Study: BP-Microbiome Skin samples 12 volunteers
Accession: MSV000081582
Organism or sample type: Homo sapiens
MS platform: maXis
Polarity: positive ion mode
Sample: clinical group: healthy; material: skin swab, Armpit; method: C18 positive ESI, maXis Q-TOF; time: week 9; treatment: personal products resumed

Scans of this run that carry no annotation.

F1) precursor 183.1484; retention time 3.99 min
<MZ>113.959 159.965 89.939 164.937 156.138 141.958 97.964</MZ>
<rel>100 93 87 74 69 65 63</rel>

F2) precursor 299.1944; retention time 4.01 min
<MZ>147.077 163.076 275.247 216.993 140.065 281.906 101.069 162.009 171.079 225.121 265.141 129.065 130.046 262.188 245.150 263.122 239.232 283.093 153.126 193.120 280.883 280.839 279.296 129.011</MZ>
<rel>100 92 86 85 83 82 79 78 78 69 64 61 60 60 57 54 53 51 49 47 44 39 21 8</rel>

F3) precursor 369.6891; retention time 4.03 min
<MZ>184.074 272.172 185.084 107.088 299.165 104.106 276.132 336.189 369.687 339.082 168.108 177.088 246.159 367.195 281.176 351.206 258.096 351.251 297.130 138.173 162.022 265.180 205.116 349.198 305.174 319.102 179.049</MZ>
<rel>100 81 77 74 74 70 67 67 67 64 62 59 59 59 56 56 52 45 40 38 36 36 31 24 16 15 12</rel>

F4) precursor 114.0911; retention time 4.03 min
<MZ>114.092 84.900</MZ>
<rel>100 2</rel>

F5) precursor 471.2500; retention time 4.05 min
<MZ>471.249 357.144 310.153 359.151 358.144 102.055 109.033 162.100 194.135 156.110 203.018 360.299 139.074 125.099 205.062 357.365 197.138 102.129 171.022 176.087 229.081 254.126 140.070 209.121 351.225 235.072 289.179 385.176 357.095 120.031 130.052 163.070 469.235 337.225 437.261 439.238</MZ>
<rel>100 54 33 30 26 21 21 21 21 20 20 20 20 19 19 19 18 18 18 18 18 18 18 18 17 17 17 16 16 16 16 16 16 15 15 15</rel>

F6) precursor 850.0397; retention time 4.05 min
<MZ>807.998 543.954 225.924 182.137 850.034 808.980 809.993 388.661 530.656 652.212 396.950 531.292 746.709 385.145 331.120 313.105 715.130 597.198 294.937 431.168 563.972 155.086 299.932 131.047 265.109 380.152 417.073 675.974 205.045 236.109 447.122 829.291 183.096 320.062 395.126 647.277</MZ>
<rel>100 46 43 43 43 41 41 34 33 33 32 32 32 31 30 29 29 28 27 27 27 26 26 26 26 26 26 25 25 25 25 25 24 24 24 24</rel>

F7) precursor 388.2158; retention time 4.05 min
<MZ>249.187 388.215 250.108 382.944 109.103 156.110 276.112 252.197 132.114 386.227 181.054 149.060 159.115 231.014 335.188 133.096 166.067 213.160 151.111 231.156 267.192 99.079 317.142 268.196 251.214 349.071 177.046 184.073 233.195 369.117 319.227 301.090 115.071 291.102 377.189 386.700</MZ>
<rel>100 85 79 75 75 71 71 69 68 68 63 61 61 61 59 58 58 58 56 56 54 53 53 51 50 50 49 49 49 49 48 47 46 46 46 46</rel>

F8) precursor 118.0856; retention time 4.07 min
<MZ>118.086 116.966 117.966 118.111</MZ>
<rel>100 12 7 2</rel>

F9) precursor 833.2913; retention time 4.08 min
<MZ>807.999 833.293 356.089 395.067 181.055 589.132 231.068 828.805 141.085 430.141 487.166 719.203 461.114 145.097 203.074 507.267 121.061 707.485 711.191 313.066 413.278 817.336 439.138 451.953 604.209 778.198 295.104 443.163 559.056 728.740 831.382 440.835 787.236 364.067 566.195 645.351</MZ>
<rel>100 78 64 60 56 56 54 54 52 52 52 52 49 48 47 46 45 45 44 44 44 44 43 43 43 43 42 42 42 42 42 41 41 40 40 40</rel>

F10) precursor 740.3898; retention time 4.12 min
<MZ>740.394 104.108 184.075 393.248 376.869 385.005 274.104 641.857 538.336 738.377 127.945 463.251 695.387 502.862 723.373 377.228 397.156 431.945 683.174 133.100 375.104 143.047 654.199 325.096 340.137 307.178 362.865 380.283 263.900 232.058 486.030 708.316 408.652 679.304 432.842 723.138</MZ>
<rel>100 98 76 74 69 61 58 58 57 56 55 53 53 47 47 46 44 43 42 41 41 40 40 39 39 38 38 38 37 36 36 36 35 35 34 34</rel>

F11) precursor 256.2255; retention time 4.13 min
<MZ>163.075 239.121 130.167 239.140 105.033 238.915 154.129 99.045 91.056 239.125 89.055 163.139 239.133 242.304 225.276 237.918</MZ>
<rel>100 52 49 48 44 44 44 43 40 34 33 23 15 12 5 5</rel>

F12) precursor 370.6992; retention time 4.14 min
<MZ>184.074 363.687 197.121 272.176 169.156 171.121 125.063 185.170 140.065 282.177 306.255 116.016 195.111 352.164 162.024 271.203 112.040 362.188 104.106 165.123 253.188 258.110 281.176 282.898 129.063 209.150 331.203 370.702 139.116 272.212 361.692 369.186 213.158 351.177 140.114 185.132</MZ>
<rel>100 69 66 65 63 62 60 60 57 56 53 52 52 51 50 50 50 50 49 49 49 49 48 47 46 45 45 45 42 42 42 41 40 40 39 38</rel>

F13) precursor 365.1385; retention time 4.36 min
<MZ>225.109 345.138 348.092 101.057 184.071 286.094 318.159 329.228 227.127 351.248 135.076 86.034 174.125 244.105 363.172 243.094 347.143 293.202 319.842</MZ>
<rel>100 63 60 58 58 53 53 52 48 47 44 43 42 37 35 33 32 21 6</rel>

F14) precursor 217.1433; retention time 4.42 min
<MZ>217.146 125.095 153.090 126.969 107.086 171.103 199.131 155.074 172.160 201.077 189.122 205.937</MZ>
<rel>100 86 70 48 43 40 37 28 26 25 23 4</rel>

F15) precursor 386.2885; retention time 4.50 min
<MZ>191.070 144.103 244.136 105.069 352.217 99.039 221.119 97.059 158.048 165.093 262.188 231.132 155.108 279.083 367.272 377.672 117.087 290.211 236.085 140.070 325.100 329.213 384.253 373.154 323.100 185.168 119.085 337.102 189.185 83.097</MZ>
<rel>100 94 90 87 86 84 81 78 77 74 71 70 68 65 65 61 58 58 57 55 54 52 49 46 32 23 22 22 14 9</rel>

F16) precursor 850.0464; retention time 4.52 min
<MZ>808.000 850.048 177.139 358.946 477.275 318.070 399.068 808.998 232.925 418.158 219.131 181.044 677.006 831.458 165.088 385.138 808.105 267.932 312.079 581.285 759.256 129.056 809.007 408.162 563.951 847.487 684.038 716.903 503.924 503.960 687.286 743.215 248.915 675.987 209.081 339.929</MZ>
<rel>100 72 33 29 26 23 23 23 22 22 21 21 20 20 19 19 19 18 18 18 18 17 17 17 17 17 16 16 16 16 16 16 15 14 14 14</rel>

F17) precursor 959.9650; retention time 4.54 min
<MZ>959.978 223.038 774.123 354.721 245.041 567.810 915.940 642.980 700.950 209.079 566.801 460.018 283.086 945.156 957.987 229.982 247.152 609.194 647.920 463.252 587.219 449.084 509.239 565.203 369.206 373.216 813.108 562.102 418.178 749.292 261.107 707.169 911.488 958.262 357.914 765.265</MZ>
<rel>100 51 51 45 43 40 39 38 38 37 37 33 32 32 32 32 32 32 31 30 29 29 29 28 27 27 26 26 25 25 24 24 24 24 23 23</rel>

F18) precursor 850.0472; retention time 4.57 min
<MZ>808.002 850.039 321.219 415.156 210.928 310.966 410.217 163.081 439.989 736.456 607.126 590.577 258.113 439.110 175.987 423.222 466.256 554.305 634.610 297.929 304.089 363.116 371.007 377.943 593.232 807.167 809.173 228.099 675.983 431.941 563.973 437.274 478.300 695.980 809.002 165.057</MZ>
<rel>100 48 37 35 33 33 32 32 32 32 31 30 30 30 29 28 28 28 28 27 27 27 27 27 26 26 26 26 26 25 24 23 23 23 23 23</rel>

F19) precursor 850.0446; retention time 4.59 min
<MZ>808.006 850.043 655.960 808.976 810.003 215.970 806.326 315.159 337.167 177.054 377.912 516.903 470.959 647.252 721.546 723.250 246.924 331.218 476.953 563.944 626.205 400.893 471.218 847.244 190.096 283.166 514.204 649.586 833.304 340.996 791.218 391.122 443.189 515.250 228.916 239.183</MZ>
<rel>100 64 59 55 51 43 42 40 40 36 35 33 32 30 30 30 27 26 26 26 26 25 25 25 25 24 24 24 24 23 23 23 23 23 22 22</rel>

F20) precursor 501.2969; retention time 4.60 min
<MZ>501.296 287.241 323.252 162.026 305.248 269.224 149.092 465.243 324.276 484.278 137.042 193.156 345.238 151.114 499.275 95.081 99.041 328.972 196.149 381.243 442.482 493.041 207.171 462.956 498.281 191.145 155.106 173.131 469.227 483.297 145.104 181.124 325.270 288.248 137.133 245.240</MZ>
<rel>100 23 23 22 19 19 18 16 15 13 13 12 12 12 12 11 11 11 11 11 11 11 10 10 10 10 10 10 10 10 9 9 9 9 9 9</rel>

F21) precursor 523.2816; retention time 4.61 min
<MZ>507.500 219.985 346.243 347.261 113.093 125.092 97.100 167.109 283.153 523.288 507.191 91.052 114.063 521.262 148.019 148.084 173.093 345.247 508.002 486.293 497.882 401.136 301.077 323.135 521.326 423.259 477.214 498.494 180.048 454.954 519.541 511.651 295.197 506.252 117.070 223.083</MZ>
<rel>100 63 54 54 53 52 51 51 48 48 47 46 45 45 44 44 44 44 44 42 41 40 38 38 37 36 36 36 35 35 35 34 33 32 31 31</rel>

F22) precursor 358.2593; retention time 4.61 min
<MZ>358.261 163.077 299.182 105.035 247.146 143.107 180.133 239.986 161.099 289.930 274.157 356.265 299.119 336.882 307.185 279.143 243.019 319.088 181.047 215.120 220.935 294.941 339.372 164.073 105.096 325.204 332.210 341.246 333.229 154.050</MZ>
<rel>100 74 44 41 35 34 33 33 32 32 30 28 25 25 24 23 23 23 20 20 20 20 19 19 18 17 17 16 16 4</rel>

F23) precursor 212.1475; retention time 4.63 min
<MZ>195.125 197.122 115.997 167.114 167.140</MZ>
<rel>100 65 46 39 9</rel>

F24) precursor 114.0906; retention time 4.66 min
<MZ>114.092 97.065</MZ>
<rel>100 6</rel>

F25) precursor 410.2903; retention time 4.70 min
<MZ>410.293 330.943 368.194 204.115 184.144 147.116 145.092 133.096 337.204 272.186 124.116 353.221 167.076 333.204 227.103 89.066 217.108 133.126 351.203 373.235 347.224 135.096 311.170 323.142 189.122 248.865 372.275</MZ>
<rel>100 24 23 23 22 19 18 18 17 17 16 16 16 16 15 14 14 12 12 10 8 7 7 6 4 2 2</rel>

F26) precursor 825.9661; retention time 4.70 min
<MZ>825.962 104.108 523.209 444.235 467.927 243.938 217.119 164.917 427.914 282.130 105.065 407.909 693.941 798.936 351.032 480.899 765.023 490.991 824.034 823.469 461.243 445.229 207.054 284.114 603.086 756.169 502.190 617.381 263.903 388.171 524.255 561.131 578.068 702.034 651.050 736.688</MZ>
<rel>100 62 56 56 56 54 53 52 51 49 48 48 48 47 46 45 43 41 41 39 38 37 36 34 34 34 33 33 32 32 32 32 31 31 31 31</rel>

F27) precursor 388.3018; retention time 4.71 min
<MZ>291.170 161.137 227.124 315.148 210.190 215.077 386.063 226.738 369.897 209.179 359.221 329.181 351.225 311.229 371.237 224.963 386.293 335.039 366.940 349.231 353.236 386.235 349.387 116.964 139.050</MZ>
<rel>100 94 77 72 71 65 61 59 56 55 55 51 49 45 45 42 40 36 31 29 24 22 19 15 7</rel>

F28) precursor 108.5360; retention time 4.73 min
<MZ>87.003 98.007 99.016 89.964 87.994</MZ>
<rel>100 67 63 59 57</rel>

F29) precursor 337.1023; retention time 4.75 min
<MZ>322.381 213.113 196.096 334.973 216.019 137.095 309.314 279.033 250.894 318.315 294.091 276.988 335.195 174.122</MZ>
<rel>100 90 72 72 69 66 66 63 60 60 56 51 50 49</rel>

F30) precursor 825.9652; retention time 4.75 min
<MZ>825.953 263.903 189.097 386.133 358.889 759.200 263.041 508.275 274.697 231.946 666.161 302.205 334.046 350.659 441.103 447.779 693.932 225.076 256.916 307.125 612.225 770.382 823.987 377.896 799.195 509.010 531.948 262.223 313.094 245.938 391.920 690.165 265.905 346.084 449.926 458.978</MZ>
<rel>100 74 67 64 61 59 58 55 52 48 47 45 44 43 42 42 42 41 41 41 41 41 41 40 40 38 36 35 34 32 32 31 30 29 29 29</rel>

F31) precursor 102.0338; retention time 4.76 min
<MZ>88.020 90.535 99.536 88.265</MZ>
<rel>100 58 47 12</rel>

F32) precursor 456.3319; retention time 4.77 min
<MZ>456.331 213.116 99.083 173.072 171.119 121.065 127.110 235.129 354.889 381.254 223.005 118.087 331.225 145.104 195.175 405.219 249.181 306.241 253.218 281.183 124.122 274.938 184.076 249.141 397.216 192.152 277.220 145.054 395.202 454.263 173.127 266.146 290.120 369.003 423.124</MZ>
<rel>100 16 13 13 12 11 11 11 11 11 11 10 10 10 10 10 9 9 9 9 8 8 8 8 7 6 6 5 5 5 5 4 4 4 3</rel>

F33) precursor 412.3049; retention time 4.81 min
<MZ>412.306 135.114 307.311 216.906 144.107 233.192 85.025 99.081 119.085 251.201 91.058 149.068 109.062 153.129 377.267 337.996 99.043 165.123 147.119 368.904 128.112 135.078 410.156 137.095 379.252 392.885 286.044 388.892 335.104 397.259 278.894 191.103 193.129 215.173 268.173 378.256</MZ>
<rel>100 8 8 7 7 7 6 6 6 6 6 6 6 6 6 5 5 5 5 5 5 5 5 5 5 5 5 5 5 5 4 4 4 4 4 4</rel>

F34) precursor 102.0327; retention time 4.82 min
<MZ>88.022 97.029 79.016</MZ>
<rel>100 92 37</rel>

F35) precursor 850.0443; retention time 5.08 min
<MZ>807.988 803.252 436.958 763.347 167.109 397.168 299.936 231.946 483.160 592.839 631.094 675.956 479.052 763.446 542.745 289.108 825.021 484.971 817.405 543.959 720.446 629.168 696.997 809.021 451.273 452.976 247.928 269.079 785.012 850.041 420.984 733.670 241.145 471.943 813.301 622.926</MZ>
<rel>100 42 40 40 38 37 36 35 34 34 33 33 32 32 31 30 30 29 29 28 28 27 27 27 27 26 25 25 24 24 24 24 23 23 23 22</rel>

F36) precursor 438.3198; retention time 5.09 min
<MZ>438.320 99.081 99.043 179.143 400.252 285.121 271.176 279.209 398.830 152.147 253.075 361.228 379.211 203.069 297.126 250.146 403.277 252.042 326.963 391.161 401.191 411.111 140.067 380.238 379.246 274.213 167.107 420.018 380.893 302.306</MZ>
<rel>100 31 14 14 11 10 10 10 10 10 9 9 9 9 9 9 9 8 8 8 8 8 8 8 7 7 7 7 5 4</rel>

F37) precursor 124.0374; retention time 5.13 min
<MZ>100.031 88.024 124.041 106.967 107.086</MZ>
<rel>100 98 92 78 57</rel>

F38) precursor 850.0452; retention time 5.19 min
<MZ>807.999 808.989 584.534 299.936 317.117 460.982 709.422 411.942 794.537 560.966 393.212 474.876 847.938 295.942 466.896 679.045 813.363 436.942 386.802 828.926 339.940 829.475 451.970 675.988 755.333 516.212 808.099 483.964 491.515 524.856 543.946 809.043 243.150 677.114 339.141 357.166</MZ>
<rel>100 74 43 39 39 35 35 33 33 32 30 30 29 29 29 28 28 27 26 26 25 25 24 24 24 23 23 22 21 21 21 21 20 20 20 20</rel>

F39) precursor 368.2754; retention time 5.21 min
<MZ>368.272 85.027 109.097 147.116 366.092 313.295 315.014 346.743 220.932 262.932 140.140 165.157 107.964 211.061 313.728 101.068 206.163 314.313 97.077 203.914 219.187 221.832 355.437</MZ>
<rel>100 64 43 40 40 39 38 37 36 36 35 29 29 29 25 21 21 20 14 5 5 5 5</rel>

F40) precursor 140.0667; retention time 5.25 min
<MZ>140.068 84.961 102.968 112.974 120.977 104.974</MZ>
<rel>100 67 51 33 29 12</rel>
